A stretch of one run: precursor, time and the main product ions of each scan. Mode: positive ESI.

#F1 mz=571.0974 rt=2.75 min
m/z=301.0710; i=999 / m/z=293.0118; i=162 / m/z=302.0744; i=160 / m/z=303.0701; i=52 / m/z=226.0236; i=20

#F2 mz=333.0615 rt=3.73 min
m/z=331.2067; i=999 / m/z=333.0610; i=238

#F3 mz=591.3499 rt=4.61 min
m/z=278.1887; i=999 / m/z=279.1922; i=215 / m/z=233.1311; i=153 / m/z=234.1346; i=29 / m/z=117.0691; i=24

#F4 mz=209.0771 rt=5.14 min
m/z=184.1103; i=999 / m/z=185.1132; i=185 / m/z=196.1101; i=138

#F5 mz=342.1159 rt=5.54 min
m/z=268.0954; i=999 / m/z=269.0995; i=157 / m/z=212.1054; i=120 / m/z=184.1101; i=75 / m/z=334.0943; i=61
m/z=314.0867; i=47 / m/z=326.0450; i=44 / m/z=328.0983; i=39 / m/z=280.0635; i=39 / m/z=316.0840; i=37

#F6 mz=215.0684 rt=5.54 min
m/z=184.1106; i=999 / m/z=212.1053; i=844 / m/z=185.1141; i=451 / m/z=213.1078; i=196 / m/z=84.9956; i=126
m/z=156.0798; i=104 / m/z=103.0077; i=79 / m/z=82.9810; i=50 / m/z=196.1085; i=47 / m/z=129.0675; i=42

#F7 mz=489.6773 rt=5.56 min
m/z=342.1159; i=999 / m/z=333.1108; i=653 / m/z=328.1002; i=498 / m/z=268.0953; i=426 / m/z=314.0845; i=257
m/z=319.0953; i=254 / m/z=343.1187; i=108 / m/z=305.0797; i=102 / m/z=489.6766; i=89 / m/z=334.1094; i=80

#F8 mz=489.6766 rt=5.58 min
m/z=342.1157; i=999 / m/z=333.1106; i=618 / m/z=328.1000; i=541 / m/z=268.0953; i=470 / m/z=314.0846; i=285
m/z=319.0953; i=254 / m/z=343.1182; i=104 / m/z=305.0798; i=103 / m/z=334.1083; i=77 / m/z=388.1060; i=76

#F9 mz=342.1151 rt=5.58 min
m/z=268.0946; i=999 / m/z=269.0965; i=193 / m/z=212.1048; i=92 / m/z=316.0844; i=86 / m/z=314.0814; i=73
m/z=334.0955; i=70 / m/z=328.1006; i=56 / m/z=184.1116; i=55 / m/z=298.0697; i=55 / m/z=342.1136; i=46

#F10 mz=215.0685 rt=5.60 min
m/z=212.1056; i=999 / m/z=184.1122; i=872 / m/z=84.9601; i=441 / m/z=137.0941; i=434 / m/z=185.1175; i=390

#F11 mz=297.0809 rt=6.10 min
m/z=283.0294; i=999 / m/z=281.0491; i=896 / m/z=265.0180; i=741 / m/z=266.9983; i=631 / m/z=225.0410; i=376
m/z=248.9863; i=338 / m/z=282.0505; i=227 / m/z=284.0298; i=223 / m/z=207.0302; i=210 / m/z=267.9980; i=169

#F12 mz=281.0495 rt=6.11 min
m/z=266.9966; i=999 / m/z=265.0181; i=811 / m/z=281.0497; i=601 / m/z=248.9864; i=423 / m/z=225.0423; i=181
m/z=266.0213; i=175 / m/z=268.9900; i=165 / m/z=267.9986; i=130 / m/z=223.0269; i=117 / m/z=207.0290; i=102

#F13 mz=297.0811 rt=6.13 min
m/z=283.0290; i=999 / m/z=281.0485; i=919 / m/z=265.0182; i=859 / m/z=266.9981; i=645 / m/z=248.9882; i=378
m/z=225.0423; i=370 / m/z=282.0494; i=229 / m/z=207.0311; i=218 / m/z=267.9974; i=193 / m/z=285.0282; i=183

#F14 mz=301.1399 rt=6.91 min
m/z=301.1402; i=999 / m/z=245.0764; i=270 / m/z=212.2372; i=40 / m/z=119.0801; i=34

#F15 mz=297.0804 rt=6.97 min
m/z=283.0293; i=999 / m/z=281.0494; i=929 / m/z=265.0178; i=736 / m/z=266.9991; i=447 / m/z=225.0416; i=364
m/z=248.9870; i=283 / m/z=284.0291; i=258 / m/z=282.0506; i=245 / m/z=207.0332; i=211 / m/z=285.0306; i=167

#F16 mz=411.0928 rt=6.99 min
m/z=411.0925; i=999 / m/z=227.0385; i=46 / m/z=237.1094; i=31 / m/z=209.0288; i=28 / m/z=179.1051; i=26
m/z=226.0381; i=26 / m/z=409.2175; i=26 / m/z=80.9472; i=24 / m/z=123.0749; i=24

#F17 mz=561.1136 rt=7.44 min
m/z=561.1094; i=999 / m/z=559.1254; i=94 / m/z=197.0756; i=85 / m/z=80.9474; i=75 / m/z=123.0416; i=70
m/z=211.0929; i=54

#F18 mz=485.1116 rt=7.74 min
m/z=485.1110; i=999 / m/z=80.9485; i=32 / m/z=123.0399; i=18 / m/z=211.0907; i=15 / m/z=237.1126; i=15
m/z=301.0590; i=13 / m/z=151.0405; i=13 / m/z=179.0663; i=13 / m/z=225.0578; i=13 / m/z=483.2553; i=13

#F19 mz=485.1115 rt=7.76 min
m/z=485.1116; i=999 / m/z=301.0576; i=17 / m/z=224.0638; i=16 / m/z=225.0542; i=16 / m/z=227.0407; i=14
m/z=357.0626; i=11 / m/z=302.0607; i=9 / m/z=283.0539; i=9 / m/z=299.0610; i=9 / m/z=209.0289; i=8

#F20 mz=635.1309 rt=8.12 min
m/z=635.1301; i=999 / m/z=123.0391; i=40 / m/z=195.0997; i=33 / m/z=251.0864; i=29 / m/z=137.0554; i=28
m/z=165.0850; i=25 / m/z=347.2526; i=25 / m/z=237.1113; i=24 / m/z=200.9466; i=24 / m/z=617.1353; i=22

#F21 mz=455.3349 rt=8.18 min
m/z=455.3317; i=999 / m/z=137.0551; i=77 / m/z=221.1087; i=50 / m/z=165.0514; i=45 / m/z=179.1041; i=41
m/z=223.0934; i=36 / m/z=209.0772; i=36 / m/z=80.9470; i=32 / m/z=269.1375; i=32 / m/z=151.0697; i=32

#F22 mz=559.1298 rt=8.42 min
m/z=559.1292; i=999 / m/z=557.4157; i=14 / m/z=223.0629; i=14 / m/z=287.0038; i=13 / m/z=357.0637; i=12
m/z=225.0587; i=11 / m/z=195.0974; i=10 / m/z=165.0854; i=8 / m/z=221.1122; i=8 / m/z=123.0392; i=8

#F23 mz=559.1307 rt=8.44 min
m/z=559.1301; i=999 / m/z=357.0712; i=15 / m/z=223.0610; i=13 / m/z=301.0570; i=11 / m/z=80.9474; i=11
m/z=225.0606; i=10 / m/z=287.0059; i=10 / m/z=123.0387; i=9 / m/z=358.0665; i=9 / m/z=224.0626; i=9

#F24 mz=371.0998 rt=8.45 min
m/z=266.9980; i=999 / m/z=285.0062; i=930 / m/z=299.0624; i=415 / m/z=286.0082; i=313 / m/z=268.9783; i=304
m/z=267.9960; i=271 / m/z=281.0497; i=256 / m/z=167.0515; i=147 / m/z=149.0447; i=145 / m/z=151.0223; i=135

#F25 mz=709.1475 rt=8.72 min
m/z=709.1473; i=999 / m/z=237.1062; i=104 / m/z=179.0650; i=86 / m/z=181.0843; i=80 / m/z=209.0764; i=66
m/z=123.0393; i=61 / m/z=90.9760; i=60 / m/z=254.8279; i=56 / m/z=125.0947; i=50 / m/z=707.3633; i=49

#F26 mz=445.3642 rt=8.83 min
m/z=445.3647; i=999 / m/z=123.0396; i=132 / m/z=195.0972; i=67 / m/z=197.0770; i=67 / m/z=443.3464; i=65
m/z=137.0562; i=59 / m/z=237.1059; i=58 / m/z=295.1528; i=54 / m/z=184.8934; i=52 / m/z=193.0811; i=51

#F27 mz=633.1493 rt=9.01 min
m/z=633.1498; i=999 / m/z=357.0657; i=23 / m/z=355.0695; i=12 / m/z=223.0628; i=8 / m/z=356.0681; i=8
m/z=358.0676; i=7 / m/z=287.0087; i=6 / m/z=225.0426; i=6 / m/z=361.0252; i=5 / m/z=373.0980; i=5

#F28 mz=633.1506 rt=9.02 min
m/z=633.1497; i=999 / m/z=357.0681; i=28 / m/z=355.0685; i=17 / m/z=356.0698; i=12 / m/z=223.0631; i=12
m/z=285.0093; i=11 / m/z=225.0407; i=11 / m/z=225.0595; i=10 / m/z=287.0052; i=8 / m/z=283.0479; i=8

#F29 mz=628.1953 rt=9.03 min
m/z=355.0678; i=999 / m/z=356.0699; i=679 / m/z=285.0090; i=598 / m/z=223.0601; i=587 / m/z=137.0557; i=583
m/z=123.0412; i=544 / m/z=223.0920; i=446 / m/z=299.0599; i=423 / m/z=357.0696; i=410 / m/z=193.0818; i=393

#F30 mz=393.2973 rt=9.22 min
m/z=149.0217; i=999 / m/z=150.0250; i=153 / m/z=393.2945; i=80 / m/z=391.2091; i=65 / m/z=337.1582; i=54
m/z=335.1861; i=49 / m/z=333.1631; i=42 / m/z=223.0916; i=41 / m/z=221.1096; i=41 / m/z=125.0188; i=40

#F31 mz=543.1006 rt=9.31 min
m/z=543.1000; i=999 / m/z=540.5325; i=190 / m/z=256.2603; i=137 / m/z=184.8894; i=135 / m/z=179.0673; i=125
m/z=200.9507; i=108 / m/z=123.0420; i=105 / m/z=209.0779; i=99 / m/z=137.0543; i=98 / m/z=197.0763; i=98

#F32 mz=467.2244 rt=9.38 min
m/z=193.0805; i=999 / m/z=465.2298; i=768 / m/z=123.0380; i=735 / m/z=237.1079; i=698 / m/z=239.0883; i=590
m/z=295.1438; i=565 / m/z=293.0980; i=537 / m/z=223.0955; i=524 / m/z=349.1606; i=516 / m/z=181.0810; i=467

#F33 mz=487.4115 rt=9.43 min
m/z=487.4118; i=999 / m/z=485.3935; i=82 / m/z=123.0390; i=68 / m/z=184.8876; i=61 / m/z=137.0573; i=55
m/z=197.0736; i=54 / m/z=211.0899; i=52 / m/z=267.1142; i=41 / m/z=311.1457; i=37 / m/z=436.0608; i=36

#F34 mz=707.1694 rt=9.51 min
m/z=707.1690; i=999 / m/z=357.0648; i=14 / m/z=355.0700; i=12 / m/z=356.0689; i=7 / m/z=361.0247; i=6
m/z=359.0298; i=5 / m/z=358.0665; i=5

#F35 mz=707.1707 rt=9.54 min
m/z=707.1693; i=999 / m/z=123.0394; i=29 / m/z=237.1085; i=26 / m/z=197.0767; i=23 / m/z=137.0579; i=22
m/z=196.8624; i=18 / m/z=324.1464; i=18 / m/z=209.0747; i=18 / m/z=225.0569; i=18 / m/z=293.1381; i=17

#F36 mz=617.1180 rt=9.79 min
m/z=617.1191; i=999 / m/z=357.0650; i=43 / m/z=223.0612; i=27 / m/z=237.1086; i=24 / m/z=615.5235; i=24
m/z=540.0054; i=23 / m/z=80.9478; i=20 / m/z=301.0569; i=20 / m/z=614.5192; i=20 / m/z=299.0656; i=19

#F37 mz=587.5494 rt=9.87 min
m/z=587.5494; i=999 / m/z=123.0389; i=59 / m/z=585.4771; i=55 / m/z=181.0815; i=39 / m/z=137.0565; i=35
m/z=197.0778; i=34 / m/z=193.0782; i=30 / m/z=251.1250; i=29 / m/z=237.1099; i=29 / m/z=253.1014; i=28

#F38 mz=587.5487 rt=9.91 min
m/z=587.5487; i=999 / m/z=585.4869; i=120 / m/z=123.0411; i=65 / m/z=529.4559; i=48 / m/z=209.0766; i=47
m/z=197.0778; i=40 / m/z=283.1158; i=33 / m/z=530.4597; i=33 / m/z=137.0563; i=31 / m/z=267.1188; i=29

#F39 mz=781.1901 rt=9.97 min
m/z=781.1893; i=999 / m/z=357.0668; i=19 / m/z=356.0723; i=13 / m/z=355.0667; i=12 / m/z=223.0615; i=7
m/z=371.1033; i=7 / m/z=123.0411; i=7 / m/z=358.0645; i=6 / m/z=360.0274; i=6 / m/z=197.0744; i=5

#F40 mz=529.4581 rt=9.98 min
m/z=529.4591; i=999 / m/z=527.4440; i=156 / m/z=123.0408; i=77 / m/z=181.0826; i=35 / m/z=197.0785; i=31
m/z=211.0898; i=29 / m/z=209.0787; i=26 / m/z=137.0567; i=26 / m/z=237.1093; i=26 / m/z=221.1124; i=21

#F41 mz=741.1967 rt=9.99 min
m/z=299.0610; i=999 / m/z=281.0498; i=543 / m/z=359.0272; i=543 / m/z=149.0434; i=332 / m/z=415.0349; i=321
m/z=300.0618; i=300 / m/z=239.0917; i=289 / m/z=225.0423; i=250 / m/z=221.0833; i=235 / m/z=355.0713; i=229

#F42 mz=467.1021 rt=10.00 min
m/z=467.1012; i=999 / m/z=193.0826; i=17 / m/z=123.0398; i=14 / m/z=465.2401; i=14 / m/z=209.0777; i=14
m/z=237.1076; i=12 / m/z=223.0932; i=11 / m/z=179.0658; i=10 / m/z=235.1290; i=9 / m/z=181.0818; i=8

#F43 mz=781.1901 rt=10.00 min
m/z=781.1900; i=999 / m/z=123.0401; i=141 / m/z=237.1086; i=89 / m/z=311.1441; i=58 / m/z=197.0760; i=53
m/z=181.0811; i=51 / m/z=295.1467; i=50 / m/z=779.3950; i=49 / m/z=254.8211; i=49 / m/z=209.0760; i=45

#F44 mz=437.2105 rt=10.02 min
m/z=123.0401; i=999 / m/z=165.0512; i=754 / m/z=209.0775; i=737 / m/z=435.2679; i=735 / m/z=293.1348; i=722
m/z=235.1289; i=701 / m/z=193.0816; i=691 / m/z=435.2024; i=665 / m/z=237.1072; i=659 / m/z=267.1190; i=615

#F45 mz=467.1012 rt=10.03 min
m/z=467.0996; i=999 / m/z=237.1077; i=79 / m/z=123.0418; i=79 / m/z=465.2486; i=59 / m/z=193.0821; i=39
m/z=277.1409; i=39 / m/z=179.0668; i=34 / m/z=223.0896; i=34 / m/z=209.0773; i=33 / m/z=163.0715; i=31

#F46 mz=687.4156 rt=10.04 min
m/z=687.4170; i=999 / m/z=685.4348; i=683 / m/z=123.0407; i=188 / m/z=685.5718; i=158 / m/z=181.0821; i=128
m/z=685.3451; i=103 / m/z=197.0771; i=101 / m/z=237.1098; i=101 / m/z=209.0765; i=97 / m/z=295.1497; i=92

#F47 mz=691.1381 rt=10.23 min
m/z=691.1379; i=999 / m/z=357.0687; i=26 / m/z=223.0615; i=16 / m/z=355.0680; i=16 / m/z=356.0686; i=14
m/z=299.0606; i=14 / m/z=225.0598; i=12 / m/z=137.0567; i=9 / m/z=358.0674; i=8 / m/z=282.0525; i=8

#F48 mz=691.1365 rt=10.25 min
m/z=691.1364; i=999 / m/z=197.0748; i=79 / m/z=137.0560; i=64 / m/z=251.1230; i=64 / m/z=181.0814; i=62
m/z=123.0411; i=61 / m/z=295.1472; i=58 / m/z=385.1803; i=52 / m/z=196.8639; i=51 / m/z=355.0685; i=51

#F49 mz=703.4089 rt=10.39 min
m/z=671.3824; i=999 / m/z=672.3881; i=341 / m/z=703.4113; i=337 / m/z=645.3669; i=175 / m/z=483.2279; i=146
m/z=685.4004; i=122 / m/z=673.3924; i=79 / m/z=137.0574; i=63 / m/z=646.3652; i=63 / m/z=293.0871; i=58

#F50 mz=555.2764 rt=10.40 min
m/z=237.1070; i=999 / m/z=123.0396; i=841 / m/z=181.0820; i=663 / m/z=553.2832; i=589 / m/z=209.0773; i=456
m/z=177.0859; i=393 / m/z=195.0961; i=380 / m/z=235.1292; i=365 / m/z=295.1490; i=361 / m/z=253.1036; i=356

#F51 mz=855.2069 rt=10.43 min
m/z=855.2061; i=999 / m/z=355.0671; i=45 / m/z=356.0698; i=32 / m/z=357.0718; i=28 / m/z=299.0602; i=20
m/z=123.0401; i=19 / m/z=237.1075; i=19 / m/z=137.0554; i=14 / m/z=285.0069; i=12 / m/z=225.0375; i=11

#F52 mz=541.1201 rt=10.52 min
m/z=541.1201; i=999 / m/z=301.0565; i=6 / m/z=123.0397; i=5

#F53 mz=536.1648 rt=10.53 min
m/z=299.0604; i=999 / m/z=281.0491; i=641 / m/z=149.0427; i=366 / m/z=147.0637; i=282 / m/z=300.0618; i=267
m/z=415.0355; i=224 / m/z=167.0532; i=204 / m/z=282.0490; i=190 / m/z=344.9755; i=152 / m/z=326.9638; i=144

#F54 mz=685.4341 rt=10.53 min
m/z=685.4353; i=999 / m/z=123.0397; i=110 / m/z=683.5633; i=80 / m/z=237.1085; i=72 / m/z=683.6274; i=59
m/z=179.0660; i=59 / m/z=137.0560; i=57 / m/z=197.0753; i=54 / m/z=181.0833; i=50 / m/z=267.1173; i=50

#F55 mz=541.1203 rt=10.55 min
m/z=541.1196; i=999 / m/z=123.0407; i=17 / m/z=237.1071; i=15 / m/z=301.0591; i=11 / m/z=181.0819; i=9
m/z=197.0751; i=9 / m/z=251.1252; i=8 / m/z=223.0930; i=8 / m/z=539.2841; i=7 / m/z=137.0548; i=7

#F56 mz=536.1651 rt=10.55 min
m/z=299.0602; i=999 / m/z=281.0500; i=591 / m/z=123.0401; i=407 / m/z=167.0527; i=397 / m/z=149.0433; i=384
m/z=300.0589; i=318 / m/z=251.1231; i=312 / m/z=147.0636; i=299 / m/z=237.1082; i=254 / m/z=193.0828; i=232

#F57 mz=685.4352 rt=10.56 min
m/z=685.4382; i=999 / m/z=683.6215; i=314 / m/z=137.0544; i=212 / m/z=209.0779; i=175 / m/z=237.1069; i=166
m/z=197.0764; i=156 / m/z=123.0412; i=137 / m/z=251.1216; i=128 / m/z=253.1006; i=128 / m/z=211.0931; i=120

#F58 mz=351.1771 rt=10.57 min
m/z=293.1344; i=999 / m/z=235.0915; i=647 / m/z=351.1776; i=538 / m/z=349.1878; i=345 / m/z=123.0409; i=269
m/z=291.1579; i=244 / m/z=209.0760; i=179 / m/z=193.0826; i=162 / m/z=175.0319; i=153 / m/z=221.1135; i=150

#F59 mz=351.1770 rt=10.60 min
m/z=293.1345; i=999 / m/z=351.1790; i=595 / m/z=235.0927; i=583 / m/z=123.0412; i=293 / m/z=349.1917; i=259
m/z=291.1567; i=208 / m/z=349.1666; i=206 / m/z=181.0821; i=181 / m/z=179.0661; i=180 / m/z=235.1305; i=179

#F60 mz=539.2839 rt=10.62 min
m/z=123.0401; i=999 / m/z=237.1085; i=812 / m/z=295.1502; i=730 / m/z=181.0806; i=610 / m/z=537.2659; i=543
m/z=197.0775; i=533 / m/z=179.0670; i=526 / m/z=137.0552; i=468 / m/z=223.0927; i=464 / m/z=539.2836; i=459

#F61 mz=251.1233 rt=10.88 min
m/z=193.0803; i=999 / m/z=251.1211; i=171 / m/z=179.0658; i=73 / m/z=80.9477; i=69 / m/z=123.0388; i=54

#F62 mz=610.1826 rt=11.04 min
m/z=355.0677; i=999 / m/z=356.0685; i=344 / m/z=285.0079; i=322 / m/z=239.0926; i=290 / m/z=299.0600; i=280
m/z=221.0821; i=271 / m/z=357.0667; i=215 / m/z=266.9972; i=193 / m/z=281.0505; i=186 / m/z=149.0432; i=154

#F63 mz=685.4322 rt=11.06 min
m/z=685.4353; i=999 / m/z=123.0393; i=209 / m/z=683.6270; i=170 / m/z=216.9207; i=127 / m/z=137.0555; i=114
m/z=237.1090; i=112 / m/z=179.0656; i=95 / m/z=226.9474; i=85 / m/z=181.0814; i=80 / m/z=197.0754; i=80

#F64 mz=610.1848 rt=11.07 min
m/z=355.0685; i=999 / m/z=239.0935; i=408 / m/z=285.0081; i=352 / m/z=221.0822; i=351 / m/z=356.0693; i=326
m/z=299.0598; i=302 / m/z=281.0500; i=250 / m/z=266.9982; i=212 / m/z=149.0434; i=187 / m/z=357.0683; i=175

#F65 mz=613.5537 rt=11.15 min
m/z=613.5535; i=999 / m/z=216.9221; i=124 / m/z=123.0399; i=113 / m/z=181.0815; i=110 / m/z=251.1238; i=86
m/z=237.1074; i=85 / m/z=137.0562; i=61 / m/z=195.0976; i=59 / m/z=311.1425; i=56 / m/z=309.1340; i=55

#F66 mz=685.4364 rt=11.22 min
m/z=685.4377; i=999 / m/z=683.5967; i=15 / m/z=137.0553; i=6 / m/z=216.9230; i=6 / m/z=226.9503; i=5
m/z=237.1092; i=5 / m/z=181.0797; i=5

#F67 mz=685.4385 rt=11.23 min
m/z=685.4388; i=999 / m/z=683.5944; i=5

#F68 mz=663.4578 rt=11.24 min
m/z=495.2671; i=999 / m/z=551.3297; i=676 / m/z=607.3937; i=413 / m/z=496.2719; i=358 / m/z=439.2039; i=276
m/z=552.3343; i=271 / m/z=608.3988; i=171 / m/z=663.4561; i=146 / m/z=383.1433; i=73 / m/z=440.2052; i=58

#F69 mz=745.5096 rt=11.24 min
m/z=83.0599; i=999 / m/z=685.4392; i=752 / m/z=686.4417; i=424 / m/z=216.9208; i=135 / m/z=237.1089; i=111
m/z=137.0571; i=87 / m/z=687.4448; i=80 / m/z=209.0747; i=80 / m/z=253.1036; i=75 / m/z=123.0398; i=62

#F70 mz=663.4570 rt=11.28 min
m/z=495.2691; i=999 / m/z=551.3304; i=910 / m/z=496.2735; i=366 / m/z=439.2048; i=365 / m/z=607.3931; i=365
m/z=123.0405; i=265 / m/z=663.4608; i=229 / m/z=552.3366; i=215 / m/z=661.5349; i=213 / m/z=608.3951; i=195

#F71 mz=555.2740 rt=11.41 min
m/z=123.0395; i=999 / m/z=237.1082; i=801 / m/z=181.0814; i=771 / m/z=158.9618; i=679 / m/z=553.2821; i=603
m/z=226.9482; i=575 / m/z=216.9204; i=574 / m/z=311.1442; i=572 / m/z=209.0775; i=546 / m/z=235.1291; i=520

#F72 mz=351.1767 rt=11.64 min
m/z=293.1352; i=999 / m/z=235.0930; i=723 / m/z=351.1769; i=649 / m/z=237.1079; i=370 / m/z=90.9757; i=366
m/z=123.0396; i=294 / m/z=179.0666; i=294 / m/z=80.9477; i=234 / m/z=349.1660; i=234 / m/z=233.1148; i=191

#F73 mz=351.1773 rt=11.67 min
m/z=293.1353; i=999 / m/z=351.1778; i=640 / m/z=235.0935; i=529 / m/z=349.1636; i=269 / m/z=90.9759; i=261
m/z=80.9473; i=260 / m/z=179.0674; i=248 / m/z=123.0410; i=215 / m/z=193.0823; i=194 / m/z=294.1391; i=182

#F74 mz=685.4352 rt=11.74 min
m/z=685.4365; i=999 / m/z=216.9210; i=144 / m/z=237.1072; i=95 / m/z=683.6255; i=87 / m/z=226.9488; i=79
m/z=123.0417; i=59 / m/z=223.0911; i=57 / m/z=197.0762; i=50 / m/z=181.0807; i=49 / m/z=267.1170; i=47

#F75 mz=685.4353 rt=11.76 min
m/z=685.4346; i=999 / m/z=226.9497; i=112 / m/z=123.0389; i=104 / m/z=683.6251; i=101 / m/z=267.1161; i=64
m/z=216.9208; i=64 / m/z=237.1073; i=58 / m/z=311.1437; i=56 / m/z=137.0561; i=51 / m/z=218.9177; i=50

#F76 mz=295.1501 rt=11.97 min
m/z=237.1083; i=999 / m/z=179.0659; i=744 / m/z=235.0931; i=433 / m/z=90.9746; i=347 / m/z=158.9633; i=239
m/z=123.0390; i=226 / m/z=295.1515; i=224 / m/z=195.0965; i=184 / m/z=293.1309; i=134 / m/z=221.1166; i=100

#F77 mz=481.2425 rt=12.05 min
m/z=479.2444; i=999 / m/z=237.1086; i=937 / m/z=80.9469; i=680 / m/z=181.0835; i=575 / m/z=216.9201; i=570
m/z=295.1490; i=450 / m/z=179.0661; i=443 / m/z=90.9759; i=391 / m/z=195.0978; i=387 / m/z=235.1243; i=368

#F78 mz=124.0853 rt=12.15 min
m/z=124.0857; i=999 / m/z=83.0603; i=391 / m/z=122.0941; i=285 / m/z=121.0869; i=178 / m/z=79.0537; i=86
m/z=81.0640; i=67 / m/z=106.0616; i=61

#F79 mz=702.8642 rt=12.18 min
m/z=226.9496; i=999 / m/z=158.9623; i=247 / m/z=362.9251; i=175 / m/z=430.9128; i=63 / m/z=90.9757; i=58
m/z=294.9368; i=44 / m/z=227.9517; i=36

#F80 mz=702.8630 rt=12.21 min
m/z=226.9496; i=999 / m/z=158.9623; i=260 / m/z=362.9250; i=217 / m/z=430.9099; i=75 / m/z=90.9755; i=63
m/z=227.9526; i=50 / m/z=294.9366; i=44 / m/z=200.9497; i=23 / m/z=228.9531; i=22

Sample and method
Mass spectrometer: maXis
Run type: standard
Material: standard mix
Method: maXis LC-MS/MS
Project: Seaweed Digestion Cultures
